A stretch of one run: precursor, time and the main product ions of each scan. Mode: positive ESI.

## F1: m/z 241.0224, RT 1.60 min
strong (>30%): 162.972 180.983
medium (5-30%): 134.975 135.075 135.951 141.087 149.944 151.103 152.954 164.967 179.954 181.988 182.058 198.989 199.168 203.957 212.978 224.945 239.102

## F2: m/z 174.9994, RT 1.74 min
strong (>30%): 97.994 106.998 116.005 137.002 146.006
medium (5-30%): 90.983 98.992 104.030 105.985 108.991 117.005 117.998 125.008 129.988 133.027 134.133 134.940 134.980 136.855 137.120 137.999 138.995 139.049 140.955 147.002 150.012 152.976 156.959 158.004 158.096 158.115 158.971 162.974 169.097 173.079

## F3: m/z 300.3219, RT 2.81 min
strong (>30%): 101.000 103.074 140.143 141.144 159.050 162.979 176.075 177.022 177.090 179.965 180.194 189.126 193.015 197.023 209.151 210.113 210.151 217.023 220.091 220.136 221.073 223.095 225.067 240.933 240.984 250.104 257.242 259.750 261.184 263.739 268.081 281.245 298.173 298.293

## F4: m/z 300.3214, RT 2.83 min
strong (>30%): 116.047 140.027 140.142 143.926 151.011 158.013 162.973 169.160 175.123 197.098 197.970 209.146 210.116 216.923 220.147 220.928 223.132 223.947 225.110 233.122 236.179 239.071 239.221 240.242 240.986 244.219 245.094 250.091 257.976 261.111 263.139 264.738 269.131 279.085 282.153

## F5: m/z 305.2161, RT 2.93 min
strong (>30%): 303.155
medium (5-30%): 103.066 136.974 143.084 149.090 151.074 151.111 158.038 159.088 167.031 172.126 173.096 175.033 176.979 193.090 193.123 196.049 203.066 204.142 205.101 205.126 214.783 217.081 221.119 223.119 225.055 225.113 230.102 244.132 247.167 251.026 258.064 275.201 277.083 279.064 288.193

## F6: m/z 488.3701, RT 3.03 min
strong (>30%): 173.044 219.139 243.073 341.014 370.925 379.715 413.267 414.264 454.257 470.288 471.319 486.244 486.357
medium (5-30%): 168.002 215.075 227.111 227.149 249.780 251.163 256.103 263.125 265.140 279.140 283.098 289.113 340.041 346.049 353.059 376.727 379.273 379.664 407.376 423.065 449.127 453.214 476.276

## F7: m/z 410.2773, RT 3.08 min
strong (>30%): 139.038 147.080 150.950 163.114 169.927 199.090 205.118 209.053 214.074 214.926 230.084 235.128 251.156 252.995 254.990 270.132 272.121 309.138 309.673 326.096 330.929 332.219 332.883 334.032 336.137 337.206 341.180 343.972 355.141 386.167 403.102 403.174 407.230 408.084 408.207

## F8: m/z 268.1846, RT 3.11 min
strong (>30%): 95.065 103.941 107.084 109.100 136.085 142.157 143.165 150.136 151.106 155.140 157.014 164.960 165.121 171.117 174.124 181.101 183.072 184.048 188.082 191.101 204.179 207.134 208.082 208.102 211.127 216.996 219.024 221.123 229.221 233.070 235.106 239.059 249.098 252.049 253.083 266.178

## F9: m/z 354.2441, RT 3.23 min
strong (>30%): 172.115
medium (5-30%): 173.119
weak (<5%): 56.919 73.965 80.889 110.050 116.051 117.056 118.052 155.006 156.105 161.087 162.975 163.010 173.073 174.113 174.148 193.054 195.106 207.133 220.930 223.122 240.983 247.201 278.137 289.038 291.187 293.099 301.927 304.134 315.168 322.066 338.107 352.096 352.243

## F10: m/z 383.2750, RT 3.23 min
strong (>30%): 203.103
medium (5-30%): 158.993 163.850 176.117 195.000 199.761 202.986 204.106 205.113 221.106 222.119 225.115 238.927 259.167 269.043 269.082 273.155 292.118 295.092 306.126 307.160 307.187 312.084 321.099 335.073 340.085 354.196 367.151 381.155 383.277

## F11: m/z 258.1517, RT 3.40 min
strong (>30%): 108.040 137.081 150.088 178.119 179.128 194.115
medium (5-30%): 74.884 95.085 138.082 139.085 149.138 152.067 157.054 157.104 158.154 162.970 164.100 169.066 170.072 175.038 178.140 179.071 179.962 180.133 180.986 181.121 197.976 200.090 211.118 215.989 216.068 219.053 219.100 221.952 232.204 256.261

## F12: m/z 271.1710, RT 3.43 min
strong (>30%): 62.897 95.085 109.101 131.973 136.971 138.101 141.958 148.953 150.114 150.957 156.075 156.142 159.118 165.005 183.066 192.932 193.048 194.991 195.948 197.075 201.091 204.916 209.122 210.094 221.046 223.196 235.164 239.169 239.231 240.109 248.146 251.203 257.956 262.028 269.098 269.148

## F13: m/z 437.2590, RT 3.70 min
strong (>30%): 140.053 175.149 176.025 183.007 183.120 234.149 237.179 243.268 244.044 255.139 293.194 294.060 300.915 303.120 319.093 322.933 322.976 325.934 349.132 357.209 360.916 361.408 368.254 376.085 381.885 383.138 393.933 394.885 395.186 402.111 406.220 414.905 415.035 435.034 435.195 437.253

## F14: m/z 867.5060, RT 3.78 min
strong (>30%): 453.167
medium (5-30%): 454.170 455.168 456.162 633.721
weak (<5%): 198.096 203.925 244.277 245.230 346.137 347.189 419.710 437.188 454.336 455.691 487.234 489.252 568.702 587.727 613.304 684.662 708.432 712.904 757.693 760.435 765.332 779.335 782.232 785.073

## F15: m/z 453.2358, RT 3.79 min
strong (>30%): 158.929 159.120 172.115 186.929 229.118 231.077 232.859 241.140 254.173 276.890 329.131 335.162 337.992 345.249 357.228 367.059 368.131 371.146 373.164 375.251 377.378 391.176 397.233 402.889 407.058 411.006 420.052 422.241 423.665 436.911 441.901 443.718 450.113 450.142 450.776 451.222

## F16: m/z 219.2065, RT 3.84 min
strong (>30%): 97.990 99.041 109.024 109.106 121.081 133.102 134.979 147.077 151.071 152.076 152.943 161.131 162.155 162.970 167.984 172.005 177.069 178.943 178.986 179.130 179.963 182.192 188.019 190.060 192.982 199.134 215.983 217.105
medium (5-30%): 116.945 119.098 123.033 134.958 152.964 163.109 198.105 203.145

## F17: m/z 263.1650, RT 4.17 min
strong (>30%): 247.169
medium (5-30%): 159.117 163.073 165.090 177.091 191.101 201.161 205.121 219.169 220.183 248.174 261.130 263.161
weak (<5%): 62.987 84.957 123.082 135.119 137.039 147.121 149.057 163.117 165.128 173.140 176.117 179.111 181.125 189.090 190.049 202.238 205.015 222.071 231.196 232.144 241.162 250.110 261.165

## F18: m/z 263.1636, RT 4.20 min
strong (>30%): 177.088 247.169
medium (5-30%): 51.900 105.067 107.053 117.070 119.084 123.082 136.082 137.056 149.061 149.094 156.090 161.054 161.093 162.099 162.969 172.118 175.106 176.149 178.094 187.160 190.137 191.107 192.110 201.166 203.148 213.051 219.137 219.173 220.181 221.158 234.195 248.174 252.078 261.131

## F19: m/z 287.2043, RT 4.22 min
strong (>30%): 75.995 137.904 145.105 157.114 165.044 201.018 207.892 208.102 209.108 210.901 218.091 220.927 225.076 229.116 247.163 256.906 258.894 265.004 268.296 285.129 285.182 285.278

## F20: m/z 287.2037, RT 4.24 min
strong (>30%): 97.010 142.998 162.809 205.121 207.210 211.167 220.936 232.173 247.091 252.836 256.007 265.081 271.201 274.010 285.133 285.272

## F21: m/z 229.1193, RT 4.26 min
strong (>30%): 151.038
medium (5-30%): 67.954 86.084 95.052 105.032 106.022 106.039 131.083 134.959 135.047 139.014 141.096 144.909 145.926 146.111 149.134 152.039 152.877 154.083 163.079 167.958 168.054 168.950 181.131 187.000 187.074 187.120 188.082 207.064 208.093 223.012 223.922 224.939 227.170
weak (<5%): 116.932 137.081

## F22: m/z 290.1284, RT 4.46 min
strong (>30%): 156.137
medium (5-30%): 135.082 137.078 140.105 160.133 172.100 173.075 174.960 178.128 179.050 188.924 189.129 191.135 197.974 209.093 210.147 211.101 212.851 220.937 234.198 238.140 247.170 248.982 253.131 263.203 268.152 270.959 271.162 273.208 275.218 282.883 285.187 288.161 288.227

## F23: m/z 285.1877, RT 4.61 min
strong (>30%): 67.100 106.065 110.104 123.044 123.117 130.035 133.082 135.049 143.101 143.144 144.109 150.974 168.116 173.049 173.096 178.064 178.946 187.109 198.136 201.184 203.974 204.000 210.119 214.990 233.903 242.124 245.034 247.213 249.157 264.256 265.169 265.250 275.079 283.128

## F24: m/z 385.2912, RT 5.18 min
strong (>30%): 100.084 135.050 142.136 144.103 145.101 156.140 173.117 178.069 185.095 211.104 216.154 227.144 236.941 242.928 264.940 271.182 277.249 289.150 292.885 298.153 303.898 308.918 309.144 309.923 316.197 317.036 321.945 323.203 331.060 341.030 344.190 347.178 361.254 363.019 375.793 383.311

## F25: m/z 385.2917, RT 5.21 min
strong (>30%): 86.868 109.104 126.054 132.001 137.132 146.061 147.111 164.049 167.065 174.035 221.994 234.924 251.769 268.975 273.063 308.904 309.177 316.923 317.206 319.390 321.213 321.684 324.037 328.887 329.176 337.207 339.220 341.905 342.266 342.899 358.088 359.309 362.109 367.205 383.217 383.276

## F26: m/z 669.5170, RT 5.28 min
strong (>30%): 130.037 155.068 226.951 250.101 277.129 328.862 330.908 334.891 347.213 355.205 371.864 398.858 407.172 437.871 486.818 494.824 495.307 533.806 545.427 550.752 566.949 581.916 589.318 591.857 667.326

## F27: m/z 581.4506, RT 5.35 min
strong (>30%): 127.066 139.015 142.934 161.027 173.020 175.071 200.100 203.032 207.159 209.134 232.096 235.137 243.121 251.279 259.164 264.137 271.166 293.212 305.910 318.167 325.220 348.185 349.181 362.128 373.251 382.676 388.177 395.848 432.814 469.233 476.859 504.477 506.276 514.133 517.926 537.145

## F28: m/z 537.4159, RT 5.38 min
strong (>30%): 67.968 90.974 176.020 187.106 199.098 202.035 223.170 225.103 268.952 269.161 277.030 287.137 313.904 323.890 336.922 356.121 378.975 406.851 407.895 409.207 411.073 413.898 438.267 441.882 447.219 454.852 459.123 466.091 469.332 472.004 495.750 495.928 496.012 517.283 535.117 535.280

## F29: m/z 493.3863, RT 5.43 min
strong (>30%): 105.072 139.038 139.073 151.089 214.917 220.934 226.946 242.276 243.896 264.088 272.179 288.920 289.925 300.876 339.135 346.190 350.889 356.913 357.154 360.879 370.859 372.202 380.005 388.388 405.892 407.196 415.952 422.181 428.683 441.007 442.179 442.209 465.180 490.358 491.207 491.249

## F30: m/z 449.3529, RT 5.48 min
strong (>30%): 100.918 109.062 157.107 171.018 171.065 172.118 178.125 221.873 241.871 243.949 269.030 278.862 286.898 311.013 339.103 359.165 361.129 365.158 371.071 378.901 382.906 383.161 392.442 398.342 406.223 416.067 416.208 419.164 430.201 430.251 431.188 432.847 442.194 446.277 447.005 447.260

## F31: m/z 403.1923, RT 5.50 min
strong (>30%): 121.101 174.027 178.066 198.027 220.938 228.866 234.092 281.102 293.177 303.156 307.224 316.207 325.180 327.171 354.886 361.053 374.216 383.278 394.226 401.179 401.225
medium (5-30%): 70.080 139.922 163.150 188.014 203.066 238.116 265.189 291.208 323.926 325.978 331.857 336.276 375.882 401.087 401.256

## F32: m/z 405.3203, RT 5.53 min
strong (>30%): 149.143 169.132 188.019 221.126 231.172 236.130 262.126 291.823 302.924 324.728 340.247 343.998 356.196 364.149 365.187 385.245 388.902 391.075 403.130 403.224
medium (5-30%): 142.058 146.976 156.133 188.918 213.121 218.103 237.128 289.170 290.987 295.212 303.142 325.224 359.214 373.886 388.220 403.250

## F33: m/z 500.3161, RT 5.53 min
strong (>30%): 147.114 204.097 256.118 384.158 384.223 385.149 403.134 440.218 441.220 442.221
medium (5-30%): 91.054 135.117 149.180 155.083 158.968 163.987 173.018 219.171 237.168 238.214 259.115 272.107 274.050 310.872 361.239 364.203 364.256 365.221 385.179 387.158 405.251 412.664 458.330 482.923 498.168 498.257

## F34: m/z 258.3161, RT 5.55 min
strong (>30%): 107.964 119.084 128.059 135.115 139.884 140.051 141.073 147.950 149.131 162.921 165.090 189.167 193.035 199.101 201.916 203.103 205.892 209.085 209.137 214.862 216.938 217.097 219.092 227.141 231.087 234.954 240.261 241.283 249.136 255.057 256.155 256.265 256.300

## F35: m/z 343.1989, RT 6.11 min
strong (>30%): 301.142
medium (5-30%): 100.074 137.060 147.085 153.013 156.133 163.115 167.822 199.914 231.850 236.880 238.122 238.288 240.915 249.026 251.273 265.175 266.117 274.931 282.917 283.160 289.949 302.143 303.144 305.715 310.140 312.154 323.134 341.204
weak (<5%): 261.926 341.247

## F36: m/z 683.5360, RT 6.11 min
strong (>30%): 169.072 265.108 270.105 283.869 284.174 286.935 296.054 319.699 324.890 343.152 344.161 349.415 352.887 371.182 377.844 383.221 385.269 400.259 404.078 404.210 407.160 407.274 409.201 412.814 444.253 460.869 489.800 511.785 566.386 573.555 579.782 581.830 602.156 617.250 650.247 679.431

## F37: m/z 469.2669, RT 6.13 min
strong (>30%): 224.017 242.026 266.063 284.072 285.075 286.071
medium (5-30%): 172.116 199.981 201.978 202.127 209.877 209.974 210.994 211.973 221.014 226.018 243.025 244.025 245.044 261.228 264.228 265.082 267.060 268.062 287.080 296.228 341.971 368.901 369.218 387.467 388.871 393.231 417.241 456.262 467.197 467.534

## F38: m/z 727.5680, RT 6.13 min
strong (>30%): 134.016 141.089 180.040 190.058 199.115 255.070 256.955 277.139 317.118 352.334 367.923 389.225 403.211 426.996 440.870 447.265 451.188 455.913 571.294 598.952 619.765 636.261 641.336 645.455 646.477 668.011 683.203 725.390 725.495

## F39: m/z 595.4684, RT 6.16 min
strong (>30%): 184.984 198.868 265.179 274.908 287.069 291.126 301.139 315.122 315.210 317.114 318.118 335.062 347.172 382.858 390.092 393.231 420.188 443.263 509.257 521.891
medium (5-30%): 224.080 257.095 268.058 286.062 302.149 305.847 317.212 435.712 558.193 579.575 593.341

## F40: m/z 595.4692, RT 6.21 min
strong (>30%): 147.999 199.093 251.074 301.133 315.190 316.197 317.115 318.116 592.096
medium (5-30%): 107.964 128.966 184.100 216.101 220.934 243.117 244.016 244.114 245.038 256.980 267.225 274.044 318.206 321.099 341.144 343.153 356.218 392.841 399.189 405.984 407.992 475.304 510.278 512.285 577.288 593.109 593.189

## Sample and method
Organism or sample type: Cyanobacteria
Instrument: maXis
Study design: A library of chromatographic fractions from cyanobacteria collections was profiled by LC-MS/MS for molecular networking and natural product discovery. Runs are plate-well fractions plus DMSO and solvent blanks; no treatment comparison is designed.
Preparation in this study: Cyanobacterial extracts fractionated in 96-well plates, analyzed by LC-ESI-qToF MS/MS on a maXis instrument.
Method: LC-ESI-qToF MS/MS, maXis
Title: Cyanobacteria
